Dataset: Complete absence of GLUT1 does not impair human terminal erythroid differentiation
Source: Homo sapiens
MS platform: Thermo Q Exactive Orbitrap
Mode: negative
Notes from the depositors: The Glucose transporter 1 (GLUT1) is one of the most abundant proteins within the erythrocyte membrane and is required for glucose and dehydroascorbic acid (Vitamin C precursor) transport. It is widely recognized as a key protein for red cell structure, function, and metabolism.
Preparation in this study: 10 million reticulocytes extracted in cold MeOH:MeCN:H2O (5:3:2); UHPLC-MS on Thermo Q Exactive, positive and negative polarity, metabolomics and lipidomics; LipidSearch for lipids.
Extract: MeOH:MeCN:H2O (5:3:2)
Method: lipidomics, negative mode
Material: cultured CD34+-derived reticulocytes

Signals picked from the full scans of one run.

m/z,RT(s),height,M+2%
832.6439,213,6.9e4,-
705.6773,213,4.3e4,-
219.8752,213,3.5e4,-
835.6186,213,3.4e4,-
299.0064,213,2.9e4,-
1238.7740,213,2.0e4,-
151.0867,213,1.8e4,-
470.2615,213,1.7e4,-
197.9059,213,6.1e4,-
271.9408,213,5.8e4,-
836.5427,213,4.3e4,-
211.9190,213,3.2e4,-
865.5774,213,2.4e4,-
802.5614,213,2.3e4,-
283.0289,213,2.3e4,-
715.5124,213,1.9e4,-
594.1234,213,1.6e4,-
804.5919,214,5.9e4,-
723.5216,214,4.9e4,-
794.5452,214,4.5e4,-
908.6763,214,3.6e4,-
202.0289,214,2.4e4,-
202.9869,214,2.4e4,-
172.0971,214,2.2e4,-
188.1286,214,2.1e4,-
285.1346,214,2.0e4,-
186.1573,214,2.0e4,-
283.1664,214,2.0e4,-
243.8862,214,1.6e4,-
847.6501,214,1.3e5,42
846.5707,214,2.9e4,-
953.6952,214,2.8e4,-
258.9008,214,2.1e4,-
241.9226,214,2.0e4,-
183.0040,214,1.8e4,-
225.1858,214,1.8e4,-
177.9675,214,1.6e4,-
247.8923,215,1.3e5,-
675.6668,215,7.3e4,-
897.7083,215,3.1e4,-
864.5772,215,2.0e4,-
582.3788,215,1.8e4,-
425.1857,215,1.7e4,-
818.5471,215,3.0e4,-
795.5527,215,2.7e4,-
421.1873,215,2.3e4,-
493.4996,216,5.1e4,-
238.9481,216,5.1e4,-
231.9434,216,3.9e4,-
796.5462,216,2.3e4,-
178.9775,216,2.2e4,-
1159.1700,216,1.7e4,-
423.4213,216,7.5e4,-
249.8920,216,3.8e4,-
204.9241,216,2.3e4,-
211.0973,216,1.9e4,-
792.5313,216,9.4e4,-
217.8778,216,7.2e4,-
507.5149,216,4.7e4,-
171.8845,216,4.1e4,-
159.0653,216,1.8e4,-
215.1649,216,1.7e4,-
704.6212,217,9.3e4,-
707.5957,217,7.7e4,-
214.9034,217,4.3e4,-
209.1292,217,2.4e4,-
214.9238,217,2.0e4,-
201.9057,217,1.5e4,-
371.1715,217,1.5e4,-
747.7245,217,4.2e4,-
508.5184,218,2.1e4,-
788.5223,218,1.9e4,-
655.4231,218,1.8e4,-
437.4366,218,3.3e4,-
199.9014,218,2.6e4,-
237.9745,218,2.0e4,-
148.0758,218,1.8e4,-
171.1130,218,1.8e4,-
193.0863,218,1.6e4,-
153.0660,219,2.2e4,-
847.6266,219,1.9e4,-
186.1130,219,1.9e4,-
454.1721,219,1.7e4,-
331.1766,219,1.7e4,-
283.1556,219,1.7e4,-
655.5527,219,8.1e4,-
717.7140,219,7.3e4,-
619.4832,219,2.4e4,-
376.1852,219,1.6e4,-
535.5464,220,5.2e4,-
793.6576,220,2.3e4,-
381.3379,220,1.8e4,-
131.0702,220,1.7e4,-
764.5580,220,2.1e4,-
165.0661,220,2.0e4,-
451.4525,221,6.0e4,-
371.2079,221,1.8e4,-
141.0659,221,2.3e4,-
653.4600,221,2.1e4,-
277.1447,221,1.6e4,-
